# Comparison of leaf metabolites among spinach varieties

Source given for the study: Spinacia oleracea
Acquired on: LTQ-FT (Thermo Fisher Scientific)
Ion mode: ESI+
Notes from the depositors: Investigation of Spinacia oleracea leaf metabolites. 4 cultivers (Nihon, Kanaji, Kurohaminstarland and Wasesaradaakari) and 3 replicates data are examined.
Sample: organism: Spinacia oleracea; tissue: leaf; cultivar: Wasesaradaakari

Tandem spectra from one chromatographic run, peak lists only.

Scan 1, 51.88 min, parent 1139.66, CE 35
1010.55 39
1053.56 27
1081.55 999
1082.55 27
1111.51 28
1121.54 376

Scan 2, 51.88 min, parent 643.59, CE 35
315.04 45
335.16 30
371.06 38
407.56 37
430.18 69
431.19 326
432.20 48
439.98 42
449.14 102
459.30 35
478.28 175
520.11 199
583.16 38
587.38 60
600.24 37
606.40 44
612.10 72
613.05 33
615.45 34
625.29 999
626.36 116
628.27 36

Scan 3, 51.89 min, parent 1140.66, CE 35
1011.58 41
1054.58 34
1082.55 999
1112.71 30
1122.56 405

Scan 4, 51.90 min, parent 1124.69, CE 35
995.57 60
1038.66 43
1066.51 999
1096.54 39
1106.58 243

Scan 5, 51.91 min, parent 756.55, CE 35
317.19 139
335.48 227
369.21 123
396.18 133
478.48 801
484.25 283
500.69 450
501.44 251
503.03 155
514.11 115
518.20 133
578.20 112
587.59 241
599.57 674
600.69 352
601.50 424
635.50 179
709.77 147
710.55 274
738.53 345
739.58 999
740.61 383

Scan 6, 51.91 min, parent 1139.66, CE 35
1010.49 41
1053.57 40
1081.58 999
1082.53 21
1111.61 32
1121.58 402

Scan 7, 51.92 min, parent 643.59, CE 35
299.18 43
309.29 58
339.33 62
387.50 45
399.49 84
430.92 214
432.29 37
445.32 37
450.21 60
478.16 178
479.11 43
482.05 37
501.56 41
520.12 85
563.70 129
579.30 60
583.19 39
597.33 45
599.35 52
615.43 79
625.24 999
626.76 61

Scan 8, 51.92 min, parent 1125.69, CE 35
996.69 70
1039.57 46
1066.73 208
1067.58 999
1097.70 37
1107.03 32
1107.66 260

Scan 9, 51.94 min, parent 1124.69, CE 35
864.52 21
995.65 65
1038.57 29
1066.50 999
1067.54 22
1096.61 36
1106.58 242

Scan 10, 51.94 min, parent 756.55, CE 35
243.41 168
257.48 127
478.24 353
479.71 173
488.65 163
496.47 183
500.52 334
501.38 522
502.11 407
505.32 281
562.12 120
563.30 153
599.41 617
601.52 999
615.69 324
625.72 383
668.25 321
709.89 316
710.86 391
739.58 487
740.50 541
741.33 137

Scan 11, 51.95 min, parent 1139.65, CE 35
1010.47 36
1053.50 32
1081.59 999
1111.62 30
1121.59 381

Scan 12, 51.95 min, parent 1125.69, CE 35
996.63 66
1039.62 43
1066.02 27
1066.90 217
1067.64 999
1097.67 45
1107.62 299

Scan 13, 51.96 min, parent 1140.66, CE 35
1011.52 39
1054.59 30
1082.48 999
1112.67 28
1122.55 373

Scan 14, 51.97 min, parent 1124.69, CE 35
864.52 26
899.54 22
994.62 26
995.55 77
1038.71 36
1065.75 222
1066.61 999
1096.59 41
1105.66 38
1106.64 278

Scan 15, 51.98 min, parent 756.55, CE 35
317.02 519
475.59 194
478.32 175
496.35 995
499.92 527
501.07 662
502.33 191
503.39 201
556.89 388
563.57 249
594.61 277
599.03 383
599.64 202
600.85 305
601.46 999
628.37 669
649.08 226
668.03 199
681.53 206
738.16 600
739.51 963
740.62 910

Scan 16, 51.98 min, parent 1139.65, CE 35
1010.56 39
1053.46 35
1081.51 999
1111.64 31
1121.58 410

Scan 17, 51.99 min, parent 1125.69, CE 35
995.85 43
996.73 56
1039.62 42
1067.02 346
1067.66 999
1097.57 41
1107.66 284

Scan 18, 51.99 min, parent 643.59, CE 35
195.22 62
292.15 43
319.23 40
355.40 34
381.54 41
399.13 38
413.17 80
419.22 35
429.19 47
431.35 299
432.31 121
438.01 43
448.32 43
449.42 39
450.17 109
478.28 406
506.19 99
557.38 40
576.17 38
597.40 38
625.28 999
626.41 122

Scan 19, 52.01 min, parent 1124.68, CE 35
864.58 20
994.56 32
995.57 66
1038.70 46
1065.73 450
1066.63 999
1096.65 43
1105.67 77
1106.63 274

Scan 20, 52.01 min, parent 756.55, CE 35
371.03 125
397.88 210
433.73 140
478.39 129
481.45 202
488.93 135
496.36 134
500.39 999
501.32 640
502.32 166
507.42 153
573.69 130
599.49 928
601.44 611
628.12 396
639.18 135
709.67 395
738.34 236
739.13 299
739.78 337
740.59 436
741.47 193

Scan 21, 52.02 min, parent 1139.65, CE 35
914.42 20
1010.49 41
1053.50 29
1081.59 999
1111.64 31
1121.57 371

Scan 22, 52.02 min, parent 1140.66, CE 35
1011.57 55
1054.71 27
1081.98 176
1082.61 999
1112.60 27
1122.57 417

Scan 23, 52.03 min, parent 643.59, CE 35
234.35 28
303.36 34
308.88 33
365.16 31
382.25 103
387.20 61
413.15 47
431.38 272
432.32 29
445.53 74
448.23 29
450.30 81
457.34 72
478.07 358
492.21 28
520.22 64
541.30 85
568.44 36
585.91 42
613.09 30
625.26 999
626.36 103

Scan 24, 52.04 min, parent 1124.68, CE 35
995.04 23
995.71 48
1038.63 34
1066.55 999
1096.62 35
1106.60 229

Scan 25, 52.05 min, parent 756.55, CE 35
285.26 275
301.53 205
478.35 763
494.94 286
496.25 539
500.44 526
554.67 252
563.49 437
594.77 156
599.34 999
600.53 344
601.55 436
617.01 371
663.25 195
699.60 195
709.65 237
710.78 261
737.64 433
738.64 159
739.58 594
740.65 550
741.45 153

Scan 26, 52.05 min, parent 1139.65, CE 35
1010.49 43
1053.54 32
1081.55 999
1111.60 37
1121.58 408

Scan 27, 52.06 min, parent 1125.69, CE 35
865.52 22
996.62 66
1039.61 38
1066.77 184
1067.60 999
1097.69 45
1107.60 287

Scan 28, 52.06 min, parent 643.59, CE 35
199.49 41
205.39 37
331.33 43
365.48 47
413.28 71
430.39 77
431.29 203
446.14 87
466.33 85
467.07 45
478.06 130
479.21 41
504.23 83
520.14 59
551.45 83
575.14 46
584.62 82
600.12 95
610.92 52
625.23 999
626.39 231
634.82 38

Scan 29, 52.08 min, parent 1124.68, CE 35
864.56 22
995.56 69
1038.60 38
1066.01 161
1066.63 999
1096.60 49
1106.61 286

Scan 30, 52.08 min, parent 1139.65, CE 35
1010.51 42
1053.57 39
1081.57 999
1082.52 26
1111.71 32
1121.57 428

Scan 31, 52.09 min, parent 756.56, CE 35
317.18 384
336.47 217
434.99 272
478.35 637
496.56 267
500.36 525
501.33 260
512.11 260
561.14 344
573.42 224
583.27 238
599.36 636
601.44 740
616.71 281
628.62 354
659.06 200
707.31 255
726.38 233
735.54 394
738.38 316
739.51 234
740.60 999

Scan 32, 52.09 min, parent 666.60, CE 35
216.71 164
288.24 131
288.90 581
332.23 42
358.21 45
360.97 101
389.32 49
398.44 60
432.87 372
438.36 41
496.94 47
500.07 87
501.83 142
504.41 179
505.24 141
576.55 399
577.52 69
608.06 129
638.30 76
648.34 318
649.04 999
651.13 43

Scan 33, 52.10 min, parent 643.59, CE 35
273.41 48
343.33 48
353.48 53
387.09 77
412.99 73
430.17 50
430.83 106
431.44 217
432.41 89
450.29 72
458.55 39
467.85 48
478.13 334
520.39 105
531.46 37
584.09 90
598.29 79
608.27 51
611.35 107
625.20 999
626.19 208
643.97 37

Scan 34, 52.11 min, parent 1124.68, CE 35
864.46 27
899.55 22
995.64 65
1038.66 43
1066.00 177
1066.61 999
1096.56 42
1106.65 281

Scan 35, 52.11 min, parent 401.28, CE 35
133.29 145
145.19 594
173.27 301
183.24 214
187.19 999
195.28 190
197.27 264
209.12 261
221.07 237
223.27 144
237.29 213
265.27 388
275.36 187
278.21 207
279.23 174
307.22 149
317.24 155
331.24 312
332.28 222
343.34 330
383.34 306
392.17 672

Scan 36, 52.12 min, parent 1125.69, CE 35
996.57 70
1039.56 33
1065.88 26
1067.51 999
1097.71 33
1107.56 246

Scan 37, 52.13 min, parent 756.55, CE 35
234.94 166
317.54 157
322.40 380
337.17 166
435.09 326
478.78 233
496.42 337
500.51 476
501.36 249
502.15 227
518.34 240
544.39 150
548.82 358
599.47 269
601.50 999
627.94 206
628.55 278
696.81 133
719.39 230
723.08 199
739.42 750
740.66 512

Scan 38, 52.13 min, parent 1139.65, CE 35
1011.59 38
1054.55 27
1082.48 999
1112.59 27
1121.85 26
1122.58 382

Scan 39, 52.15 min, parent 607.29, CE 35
395.27 83
473.31 23
547.28 999
548.29 170
575.26 57
579.24 23

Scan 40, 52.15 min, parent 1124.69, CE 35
995.60 50
1038.74 31
1066.52 999
1067.57 20
1096.59 29
1106.57 236

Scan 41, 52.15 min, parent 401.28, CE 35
145.29 512
171.16 195
173.18 252
183.29 146
187.25 999
195.16 159
197.27 328
209.18 272
215.26 191
221.17 337
223.33 181
265.24 285
275.18 218
277.26 144
278.20 228
279.26 155
307.31 144
317.31 152
331.26 164
343.29 268
383.34 320
392.21 636

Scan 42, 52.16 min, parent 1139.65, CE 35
1010.47 34
1053.59 33
1081.55 999
1111.60 27
1121.57 378

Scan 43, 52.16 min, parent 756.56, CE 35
317.32 95
337.55 132
448.15 150
476.40 103
478.43 470
496.26 170
500.42 163
501.40 298
502.46 378
521.94 152
540.56 324
545.45 257
573.85 103
599.35 658
601.34 999
662.64 155
709.64 293
718.67 154
725.12 103
739.39 755
740.42 811
756.46 159

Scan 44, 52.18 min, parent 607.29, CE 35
395.17 82
547.29 999
548.24 135
575.25 51
579.30 29

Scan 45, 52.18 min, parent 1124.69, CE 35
864.54 21
995.61 70
1038.62 43
1065.73 228
1066.60 999
1067.52 21
1096.74 34
1105.88 48
1106.64 255

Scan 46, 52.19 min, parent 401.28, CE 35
145.28 598
157.22 147
171.21 156
173.23 268
183.26 140
187.26 999
197.33 242
209.23 326
215.27 149
221.14 331
235.34 141
237.23 135
265.27 269
275.20 187
277.12 169
278.18 234
279.20 172
307.28 171
331.16 286
343.35 337
383.30 358
392.22 454

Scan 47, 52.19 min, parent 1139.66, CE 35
1010.48 37
1053.54 26
1081.56 999
1111.52 31
1121.59 434

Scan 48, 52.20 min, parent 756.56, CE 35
370.37 234
453.43 126
478.20 336
478.99 212
496.47 281
500.23 249
502.36 838
533.21 176
537.58 250
573.56 458
599.56 229
600.52 197
601.40 999
632.92 123
666.32 165
671.56 145
709.52 203
710.46 355
711.06 147
712.69 363
739.43 280
740.59 959

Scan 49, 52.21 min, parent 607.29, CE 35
395.23 101
547.26 999
548.29 178
575.23 67
579.31 24

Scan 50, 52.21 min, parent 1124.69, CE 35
864.44 22
995.56 73
1038.49 38
1066.00 171
1066.62 999
1096.54 38
1106.58 312

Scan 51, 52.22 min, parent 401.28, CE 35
133.22 165
145.24 539
173.21 295
187.20 999
197.16 361
199.39 176
209.21 542
221.31 216
249.23 177
253.35 152
263.26 167
265.10 302
278.24 310
279.19 195
289.31 155
307.18 171
331.24 405
343.25 434
345.14 187
383.29 411
392.18 460
392.86 225

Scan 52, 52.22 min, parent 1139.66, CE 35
1010.47 35
1053.48 39
1081.54 999
1111.55 27
1121.58 371

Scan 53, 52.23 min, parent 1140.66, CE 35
1011.58 38
1054.60 27
1082.45 999
1112.56 28
1121.84 30
1122.59 364

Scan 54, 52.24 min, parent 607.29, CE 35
395.20 115
547.24 999
548.29 150
575.21 55
579.24 27

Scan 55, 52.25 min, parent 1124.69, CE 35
994.82 24
995.63 64
1038.61 48
1065.79 158
1066.61 999
1067.62 21
1096.54 45
1106.11 52
1106.75 236

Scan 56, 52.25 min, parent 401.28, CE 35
145.28 589
171.33 156
173.32 233
183.25 143
185.25 135
187.17 999
197.23 184
201.31 138
209.25 358
215.22 166
221.29 235
223.31 138
265.16 335
277.16 184
278.14 216
279.10 167
287.17 129
307.17 248
331.09 192
343.24 305
383.38 279
392.19 324

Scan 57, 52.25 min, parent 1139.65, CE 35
1010.45 39
1053.62 26
1081.55 999
1111.55 23
1121.62 406

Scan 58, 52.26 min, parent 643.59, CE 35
339.30 46
356.21 97
399.25 39
404.13 34
414.35 51
430.07 39
431.23 193
432.28 82
439.14 46
443.53 36
451.09 58
478.13 309
485.91 42
529.35 50
562.17 74
583.32 58
593.74 80
607.16 75
611.26 77
615.24 32
625.29 999
626.35 84

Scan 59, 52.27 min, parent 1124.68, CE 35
995.63 69
1038.50 49
1066.49 999
1067.56 21
1096.64 38
1106.58 223

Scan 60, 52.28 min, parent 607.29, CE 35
395.20 135
547.24 999
548.29 148
575.21 71
579.32 33

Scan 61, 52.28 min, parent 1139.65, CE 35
1010.59 46
1053.55 24
1081.55 999
1082.61 20
1111.63 29
1121.56 398

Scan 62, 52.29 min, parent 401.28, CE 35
133.12 161
145.22 582
171.19 192
173.24 252
187.27 999
195.25 177
197.24 325
199.34 223
209.22 229
213.19 235
221.15 159
223.14 156
261.17 228
263.14 243
265.16 318
278.21 190
279.22 228
331.24 199
343.33 309
345.32 184
383.31 210
392.30 260

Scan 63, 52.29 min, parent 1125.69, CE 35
865.53 25
995.81 27
996.62 63
1039.63 44
1063.65 20
1065.92 33
1067.04 375
1067.66 999
1097.69 37
1107.56 350
